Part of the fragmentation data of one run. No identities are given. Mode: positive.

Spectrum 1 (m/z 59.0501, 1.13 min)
MZ  Abund
58.8841  2
59.0517  46
59.0629  100

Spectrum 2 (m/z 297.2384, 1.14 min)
MZ  Abund
57.0750  9
67.0548  4
81.0705  3
121.0278  5
121.1021  3
122.0339  4
135.0789  5
149.0226  92
150.0264  100
205.0838  10
206.0883  21
243.1992  5
261.2203  7
279.1686  3
279.2299  17
280.1641  36

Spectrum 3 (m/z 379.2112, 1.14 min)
MZ  Abund
100.1127  7
101.0639  7
149.0259  32
172.9407  5
187.1120  5
214.9534  100
232.9706  30
249.0783  20
256.9633  6
256.9709  9
256.9986  15
258.9656  24
274.9702  18
276.9399  12
276.9603  5
276.9799  6
297.2806  13
318.9933  10
319.1581  20
335.2433  7
337.1985  3
344.2388  14
361.2848  26
361.3048  11
362.2041  11
379.2134  16

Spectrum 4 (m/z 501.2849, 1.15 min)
MZ  Abund
59.0643  100
119.0854  33
133.0673  23
161.0150  19
274.2757  84
441.2620  21
442.2581  78
483.2954  33
484.3136  11

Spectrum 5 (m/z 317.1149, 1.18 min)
MZ  Abund
71.0878  1
79.0567  1
95.0868  6
97.1035  5
98.9768  2
110.1048  2
123.1229  3
138.1344  3
151.1491  2
153.1337  2
154.9378  4
176.1511  4
181.1490  3
196.9138  11
196.9541  5
204.1824  3
236.2437  6
246.2272  11
246.2399  6
256.9628  37
257.0986  4
264.2380  10
274.9709  4
282.2479  43
300.1374  1
300.2413  3
300.2606  18
317.1164  100

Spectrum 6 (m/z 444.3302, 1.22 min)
MZ  Abund
89.0603  5
91.0557  3
121.0648  5
133.0827  5
165.0878  7
209.1167  5
227.1262  5
233.1906  9
277.2124  12
315.1778  73
426.2993  4
427.2111  4
427.3040  100
427.3811  4
444.3249  88

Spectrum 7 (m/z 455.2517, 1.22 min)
MZ  Abund
59.0633  55
104.1074  12
335.1920  7
337.2067  5
353.1786  2
384.3293  5
394.2480  10
455.2495  100

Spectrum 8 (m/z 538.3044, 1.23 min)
MZ  Abund
81.0734  2
104.1097  8
106.0724  1
124.9971  2
151.0332  1
162.9444  3
184.0697  10
223.0692  2
240.1035  6
281.0482  3
283.0356  2
311.2549  2
328.9656  1
343.1794  1
343.1997  4
395.0821  3
429.1671  12
435.1768  3
451.1432  4
451.1612  1
476.2410  2
476.3123  9
479.1822  1
494.3099  4
508.7666  4
521.2394  19
532.2617  3
538.3015  100

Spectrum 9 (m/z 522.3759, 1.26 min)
MZ  Abund
86.0981  4
104.1078  15
105.1117  5
124.9988  6
184.0731  100
185.0761  45
186.0775  34
504.3309  48
520.6867  5

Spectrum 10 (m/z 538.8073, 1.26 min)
MZ  Abund
104.1074  12
124.9996  6
184.0752  58
240.1016  8
503.4045  23
538.8074  100

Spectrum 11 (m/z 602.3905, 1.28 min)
MZ  Abund
104.1077  4
184.0730  14
526.3253  6
544.3361  100
602.3881  9

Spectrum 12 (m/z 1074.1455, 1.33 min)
MZ  Abund
104.1094  5
184.0722  4
483.2204  4
483.2547  13
502.3347  5
502.3546  5
520.3364  85
521.3306  7
521.3446  6
542.3192  41
543.3210  11
544.3374  20
545.3443  6
554.3660  11
558.2867  13
566.3192  9
1015.6660  5
1039.6696  100
1039.7155  11
1061.6309  7
1061.6550  18
1062.6471  10
1063.6313  5
1063.6669  14
1063.6967  7
1071.1493  8
1071.6461  11
1074.1456  100

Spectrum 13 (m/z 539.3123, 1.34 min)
MZ  Abund
104.1079  8
162.9439  1
184.0732  2
203.0446  1
240.0997  2
319.1945  5
337.2076  1
337.2715  3
371.1737  1
399.1511  1
439.1924  1
443.1801  2
443.2568  2
455.1845  7
473.2000  2
499.2147  2
502.2511  1
502.3275  13
509.7761  5
520.3444  2
537.5907  1
539.3146  100

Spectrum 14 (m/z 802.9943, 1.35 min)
MZ  Abund
104.1076  5
184.0727  5
386.0737  1
483.2430  7
501.1527  1
502.3262  5
507.2485  3
520.3369  33
526.3280  2
534.3397  1
542.3179  31
542.6066  1
543.3206  6
544.3347  15
558.2904  1
566.3153  19
802.9858  100

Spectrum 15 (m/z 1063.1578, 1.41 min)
MZ  Abund
104.1085  1
184.0710  2
483.2393  1
484.2539  1
502.3298  1
520.3356  14
526.3359  1
542.3173  3
543.3256  3
544.3377  13
647.4418  1
1037.6324  1
1038.6660  1
1039.6692  2
1040.6522  1
1040.6937  1
1059.7634  2
1060.2358  1
1061.6409  3
1063.1555  100

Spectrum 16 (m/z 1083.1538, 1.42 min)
MZ  Abund
104.1067  3
518.3269  1
520.3301  3
521.3275  2
534.3038  1
542.3217  2
544.3262  1
544.3403  1
558.2815  1
558.2915  1
558.3150  1
559.2881  1
582.2711  1
582.3110  1
810.9721  1
811.4594  1
811.4824  1
823.4803  1
1015.6542  1
1015.6793  1
1016.7138  1
1018.1881  1
1039.6602  1
1050.6608  1
1053.1189  1
1063.6681  3
1080.1128  1
1083.1449  100

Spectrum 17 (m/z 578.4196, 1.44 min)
MZ  Abund
104.1067  3
184.0721  10
451.1612  8
459.2456  3
502.3279  5
518.3157  17
520.3372  100
561.2691  7

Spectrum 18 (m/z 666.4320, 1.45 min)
MZ  Abund
184.0723  19
313.2702  1
502.3397  1
515.3109  6
520.3340  11
527.3079  5
552.3304  1
606.3055  2
648.3773  1
666.4265  100

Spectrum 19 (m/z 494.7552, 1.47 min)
MZ  Abund
86.0999  10
104.1100  45
184.0733  100
228.1668  4
311.2554  19
476.3101  40
476.3241  8
476.3607  17
477.2914  8

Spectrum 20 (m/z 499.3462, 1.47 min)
MZ  Abund
86.0981  2
124.9987  2
127.0032  1
184.0726  31
185.0752  19
186.0778  19
187.0804  7
443.2729  1
481.3320  6
482.3745  2
496.3423  3
497.7341  1
499.3478  100

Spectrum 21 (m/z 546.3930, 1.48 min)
MZ  Abund
86.0975  3
104.1079  13
125.0000  4
184.0731  100
528.3409  29
529.3717  7
544.5995  3

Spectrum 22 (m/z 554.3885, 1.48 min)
MZ  Abund
184.0730  46
478.3261  4
496.3380  100
554.3860  16

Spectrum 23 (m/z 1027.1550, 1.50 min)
MZ  Abund
104.1087  1
104.1199  1
184.0731  3
496.3371  5
518.3114  2
520.3398  5
531.3152  2
667.3048  1
1013.6493  7
1014.6156  2
1015.6616  6
1027.1567  100

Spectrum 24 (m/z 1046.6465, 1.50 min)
MZ  Abund
104.1081  2
496.3383  2
496.3488  3
497.3500  5
498.3609  2
518.3177  8
519.3192  10
534.2846  5
534.3123  4
544.3494  4
550.3478  2
638.4070  4
1029.4576  1
1046.6554  100

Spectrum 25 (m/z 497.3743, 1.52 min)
MZ  Abund
86.0979  4
104.1081  9
125.0001  8
184.0730  100
185.0760  44
314.2762  4
479.3307  28
495.7501  3

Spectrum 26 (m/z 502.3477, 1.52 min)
MZ  Abund
104.1077  2
121.0654  1
131.0098  1
133.0849  1
161.0168  1
165.0886  1
247.2036  1
291.2308  2
313.2724  7
319.2815  2
359.2039  4
399.2477  2
443.2714  24
485.3435  14
502.3478  100

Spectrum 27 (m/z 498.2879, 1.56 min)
MZ  Abund
86.0976  5
104.1080  23
105.1112  9
124.9995  7
184.0731  100
185.0761  49
186.0776  38
315.2797  5
480.3334  53
496.7514  5

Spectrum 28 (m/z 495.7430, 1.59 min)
MZ  Abund
86.0980  4
104.1081  22
124.9995  7
184.0733  100
313.2723  7
478.3280  40

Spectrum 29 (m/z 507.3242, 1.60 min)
MZ  Abund
86.0985  3
104.1084  11
125.0020  2
146.9845  2
184.0731  10
195.0582  2
221.0050  2
240.1035  3
304.0195  2
313.2743  4
342.1809  2
351.1886  2
385.1852  1
403.2093  2
419.2524  2
459.2445  16
462.2808  7
478.3304  17
480.2969  5
496.3402  46
498.3187  5
507.3222  100

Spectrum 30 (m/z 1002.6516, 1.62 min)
MZ  Abund
104.1073  1
478.3246  1
496.3383  6
510.3572  1
518.3196  3
754.9930  1
910.5504  1
991.6672  20
1002.6552  100

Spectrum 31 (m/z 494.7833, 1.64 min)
MZ  Abund
86.1078  3
104.1069  28
124.9987  21
166.0586  11
184.0737  100
309.1159  4
449.1956  11
459.3432  8
462.3305  8
473.2707  8
476.3106  19
478.3186  19
478.3426  5
494.7873  14

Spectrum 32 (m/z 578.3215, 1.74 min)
MZ  Abund
104.1068  8
119.0843  1
125.0004  1
184.0734  9
239.0160  1
266.0610  1
339.2919  2
377.0927  1
415.2087  3
433.2125  1
459.2396  5
459.2638  1
462.2851  9
478.3143  1
478.3320  6
480.2949  2
518.3208  22
519.2567  4
520.3329  19
522.3408  2
526.2981  1
536.3275  1
547.3065  1
548.2933  2
560.3251  3
561.3046  1
576.4597  1
578.3275  100

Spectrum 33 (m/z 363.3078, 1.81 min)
MZ  Abund
59.0643  7
89.0645  21
95.0835  7
133.0854  15
149.0251  4
173.1241  6
177.1134  21
195.1238  87
213.0308  4
231.1501  13
242.9817  14
286.2165  5
303.0515  5
303.1781  8
303.2199  100
328.2520  12

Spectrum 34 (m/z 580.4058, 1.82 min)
MZ  Abund
184.0735  11
504.3423  6
522.3544  100
580.4048  12

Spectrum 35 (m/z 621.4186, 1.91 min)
MZ  Abund
104.1060  6
184.0735  100
185.0756  23
319.1950  20
341.1859  39
505.2893  5
522.3610  23
548.3597  5
561.3036  19
561.4204  7
619.4312  7

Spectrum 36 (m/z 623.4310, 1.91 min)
MZ  Abund
184.0733  32
185.0769  6
343.1940  100
361.2037  3
522.3533  13

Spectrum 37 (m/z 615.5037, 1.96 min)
MZ  Abund
89.0611  15
133.0864  31
134.0891  8
177.1124  18
178.1156  6
221.1367  6
327.2025  3
371.2266  4
372.2288  4
415.2516  80
416.2563  100
598.4571  22
613.5170  3

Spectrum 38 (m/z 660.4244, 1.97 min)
MZ  Abund
89.0606  1
133.0852  2
134.0896  1
177.1109  1
178.1182  1
184.0729  19
319.1939  5
320.1982  5
337.2068  2
338.2099  2
379.2233  1
380.2179  1
459.2736  2
460.2810  5
461.2823  9
477.3463  1
477.3663  1
599.4069  1
599.4307  1
600.3075  1
600.3834  1
600.4314  10
601.2887  1
601.3430  1
643.4826  2
658.3859  1
660.4183  100

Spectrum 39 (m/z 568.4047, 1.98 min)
MZ  Abund
184.0728  12
492.3413  7
510.3539  100
568.4046  13

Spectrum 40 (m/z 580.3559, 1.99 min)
MZ  Abund
184.0723  30
504.3459  1
522.3538  26
580.3591  100

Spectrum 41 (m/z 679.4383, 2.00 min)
MZ  Abund
104.1059  2
184.0727  10
492.3496  2
505.3380  3
510.3553  4
510.3703  3
511.3656  3
621.3867  6
662.4023  3
662.4238  4
679.4432  100

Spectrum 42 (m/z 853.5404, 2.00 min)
MZ  Abund
184.0741  7
496.7538  7
502.3221  1
510.3436  4
510.3744  2
511.3426  3
511.3713  1
522.3495  2
532.3260  4
548.2959  13
548.3082  3
548.3427  5
549.3098  6
688.4382  2
713.4254  6
809.5527  11
809.5834  3
817.5165  12
823.4929  3
835.5292  20
835.5818  1
853.5375  100

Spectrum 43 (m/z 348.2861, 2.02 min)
MZ  Abund
67.0578  2
69.0730  2
93.0699  2
95.0835  2
113.0583  5
131.0868  2
133.0996  2
139.1130  3
149.1320  3
161.1294  2
165.1286  6
167.1070  2
183.1371  6
185.1185  3
211.1308  4
220.1272  9
235.1480  10
239.2561  3
241.1994  2
259.2067  2
277.2130  15
295.2241  52
313.1325  2
313.2388  11
313.2715  2
331.2509  21
331.2863  2
348.2894  100

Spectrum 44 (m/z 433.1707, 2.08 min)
MZ  Abund
57.0722  9
147.0208  4
147.1165  17
159.0808  9
193.0389  4
205.0407  6
213.1634  7
215.1428  23
223.0514  43
241.0632  4
243.1741  7
244.9974  20
271.2055  31
279.1145  42
321.0286  56
335.1771  61
377.0908  100

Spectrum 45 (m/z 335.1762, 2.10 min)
MZ  Abund
57.0734  2
81.0708  1
149.0227  15
159.0757  3
159.0874  2
184.0722  3
215.1432  8
223.0535  11
241.1632  4
243.1743  2
243.1853  11
256.9614  19
266.1036  2
271.2079  21
277.1448  2
279.1079  2
279.1202  10
283.1438  14
283.1503  2
335.1762  100

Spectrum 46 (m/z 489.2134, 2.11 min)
MZ  Abund
147.0203  7
244.9969  3
321.0294  24
377.0905  58
433.1539  100
489.2145  39

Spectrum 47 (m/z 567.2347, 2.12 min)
MZ  Abund
59.0625  64
104.1079  5
184.0784  9
196.0717  9
304.1793  4
419.1720  54
419.1884  7
435.1690  5
437.1883  28
443.2229  5
447.2417  9
461.1928  19
507.2642  10
508.3752  45
508.4020  10
509.3773  100
525.1661  10
536.8350  26
537.3272  16

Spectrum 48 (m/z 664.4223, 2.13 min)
MZ  Abund
105.0700  1
129.0532  1
184.0735  23
265.0985  1
295.1159  3
517.2268  4
524.3647  2
524.3797  1
527.2946  1
527.3240  1
531.2734  3
535.2369  7
573.2815  2
591.2910  1
591.3102  1
621.4203  2
632.3641  1
632.3854  2
646.4366  1
647.1965  1
647.2522  1
647.3589  29
647.4120  1
662.2712  3
664.4180  100

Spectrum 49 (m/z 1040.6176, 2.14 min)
MZ  Abund
508.3731  9
509.3801  12
510.3555  100
1040.6265  20

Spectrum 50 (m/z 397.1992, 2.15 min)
MZ  Abund
89.0578  2
107.0934  5
111.0397  3
119.0853  67
128.0627  3
133.0664  6
133.0905  6
134.0896  2
135.0850  9
145.0977  3
149.0237  12
150.0290  6
171.1148  5
175.0167  3
196.1239  3
197.1243  3
197.1332  5
198.1332  8
256.1871  4
256.9683  6
263.1308  13
267.1714  3
296.1987  2
362.1931  3
380.2201  13
380.3289  5
397.2001  100

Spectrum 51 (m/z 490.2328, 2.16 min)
MZ  Abund
147.0204  8
321.0253  16
322.0323  18
377.0920  26
378.0924  46
433.1504  20
434.1551  100

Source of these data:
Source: Rattus norvegicus
Study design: Plasma metabolomics of high and low capacity running rats fed ad libitum or calorie restricted (40%) for one year. Animals were sampled fed or fasted. The aim is to link caloric restriction effects to intrinsic oxidative capacity.
This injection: genotype: high capacity runner; time: 52 weeks of diet; feeding state: Fast; treatment: caloric restriction 40%; material: plasma; method: reversed phase LC-QTOF
Data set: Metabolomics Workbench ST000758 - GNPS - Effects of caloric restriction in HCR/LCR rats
